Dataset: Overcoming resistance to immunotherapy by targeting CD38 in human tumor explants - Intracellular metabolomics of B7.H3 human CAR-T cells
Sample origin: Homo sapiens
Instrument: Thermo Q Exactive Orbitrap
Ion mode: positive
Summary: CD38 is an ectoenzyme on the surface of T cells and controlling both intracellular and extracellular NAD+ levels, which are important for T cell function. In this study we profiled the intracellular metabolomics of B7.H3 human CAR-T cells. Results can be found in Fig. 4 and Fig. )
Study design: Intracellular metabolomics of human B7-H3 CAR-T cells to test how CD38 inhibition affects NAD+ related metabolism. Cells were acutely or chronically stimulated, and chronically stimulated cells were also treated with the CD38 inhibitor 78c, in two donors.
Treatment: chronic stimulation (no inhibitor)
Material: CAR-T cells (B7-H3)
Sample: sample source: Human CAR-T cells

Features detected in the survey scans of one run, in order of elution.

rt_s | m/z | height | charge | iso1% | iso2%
562 | 216.063 | 2.9e5 | - | - | -
562 | 96.064 | 2.6e5 | - | - | -
562 | 156.066 | 2.6e5 | - | - | -
562 | 352.086 | 2.5e5 | - | - | -
563 | 143.049 | 4.2e5 | - | - | -
563 | 127.022 | 3.6e5 | - | - | -
563 | 108.012 | 3.6e5 | - | - | -
563 | 130.058 | 3.3e5 | - | - | -
564 | 251.037 | 1.0e6 | - | - | -
564 | 398.034 | 9.8e5 | - | - | -
564 | 130.056 | 8.9e5 | - | - | -
564 | 523.049 | 7.6e5 | - | - | -
564 | 365.106 | 4.4e5 | - | - | -
564 | 773.078 | 4.3e5 | - | - | -
564 | 501.067 | 3.2e5 | - | - | -
564 | 273.019 | 2.7e5 | - | - | -
566 | 167.049 | 1.3e6 | - | - | -
566 | 361.183 | 3.1e5 | - | - | -
567 | 118.079 | 2.1e6 | - | - | -
567 | 148.004 | 2.0e6 | - | - | -
567 | 116.034 | 1.3e6 | - | - | -
567 | 268.103 | 8.1e5 | - | - | -
567 | 128.034 | 5.4e5 | - | - | -
567 | 457.159 | 4.0e5 | - | - | -
567 | 548.127 | 3.9e5 | - | - | -
567 | 157.061 | 3.2e5 | - | - | -
567 | 88.039 | 3.0e5 | - | - | -
567 | 361.058 | 2.9e5 | - | - | -
567 | 126.017 | 2.7e5 | - | - | -
568 | 155.043 | 2.3e6 | - | - | -
568 | 87.055 | 1.4e6 | - | - | -
568 | 250.093 | 7.9e5 | - | - | -
568 | 298.040 | 6.8e5 | - | - | -
568 | 473.121 | 5.2e5 | - | - | -
568 | 263.003 | 3.5e5 | - | - | -
568 | 174.040 | 2.8e5 | - | - | -
568 | 470.026 | 2.5e5 | - | - | -
568 | 383.040 | 2.4e5 | - | - | -
569 | 202.083 | 8.1e5 | - | - | -
569 | 346.125 | 7.4e5 | - | - | -
569 | 442.090 | 5.1e5 | 1 | 22 | -
569 | 199.072 | 3.2e5 | - | - | -
569 | 158.093 | 3.1e5 | - | - | -
569 | 302.995 | 2.6e5 | - | - | -
569 | 278.087 | 2.4e5 | - | - | -
570 | 445.094 | 1.4e6 | 1 | 15 | -
570 | 461.068 | 3.1e5 | - | - | -
570 | 177.040 | 2.8e5 | - | - | -
571 | 221.004 | 7.1e5 | - | - | -
571 | 219.996 | 3.0e5 | - | - | -
571 | 187.072 | 2.4e5 | - | - | -
572 | 245.077 | 1.1e6 | 1 | 13 | -
572 | 285.070 | 9.7e5 | - | - | -
572 | 190.071 | 3.1e5 | - | - | -
574 | 101.060 | 3.0e5 | - | - | -
574 | 227.067 | 2.9e5 | - | - | -
575 | 128.071 | 6.2e5 | - | - | -
575 | 293.098 | 4.9e5 | - | - | -
575 | 229.082 | 3.2e5 | - | - | -
575 | 100.076 | 2.6e5 | - | - | -
575 | 146.082 | 2.4e5 | - | - | -
575 | 80.050 | 2.4e5 | - | - | -
576 | 227.114 | 2.0e6 | 1 | 13 | -
576 | 133.106 | 1.1e6 | - | - | -
576 | 339.104 | 8.8e5 | - | - | -
576 | 155.107 | 4.5e5 | - | - | -
576 | 186.088 | 2.7e5 | - | - | -
577 | 246.109 | 1.5e6 | 1 | 12 | -
577 | 190.108 | 1.4e6 | 1 | 10 | -
577 | 144.982 | 1.2e6 | - | - | -
577 | 303.083 | 1.0e6 | 1 | 14 | -
577 | 203.114 | 9.3e5 | - | - | -
577 | 213.088 | 6.6e5 | - | - | -
577 | 146.981 | 5.7e5 | - | - | -
577 | 128.954 | 5.1e5 | - | - | -
577 | 294.130 | 3.1e5 | - | - | -
577 | 131.118 | 2.5e5 | - | - | -
577 | 210.088 | 2.4e5 | - | - | -
578 | 213.048 | 1.2e6 | - | - | -
578 | 188.056 | 8.8e5 | - | - | -
578 | 295.114 | 6.6e5 | - | - | -
578 | 144.066 | 5.3e5 | - | - | -
578 | 254.125 | 4.4e5 | - | - | -
578 | 342.103 | 3.5e5 | - | - | -
578 | 267.098 | 3.4e5 | - | - | -
578 | 325.065 | 3.3e5 | - | - | -
578 | 204.098 | 3.3e5 | - | - | -
578 | 229.023 | 3.0e5 | - | - | -
578 | 145.080 | 2.9e5 | - | - | -
579 | 139.051 | 6.4e5 | - | - | -
579 | 118.065 | 6.0e5 | - | - | -
579 | 200.056 | 5.3e5 | - | - | -
579 | 291.083 | 4.2e5 | - | - | -
579 | 119.090 | 3.8e5 | - | - | -
579 | 425.045 | 3.3e5 | - | - | -
579 | 269.077 | 3.1e5 | - | - | -
579 | 305.098 | 2.8e5 | - | - | -
579 | 404.131 | 2.6e5 | - | - | -
579 | 276.196 | 2.4e5 | - | - | -
581 | 180.087 | 1.2e6 | - | - | -
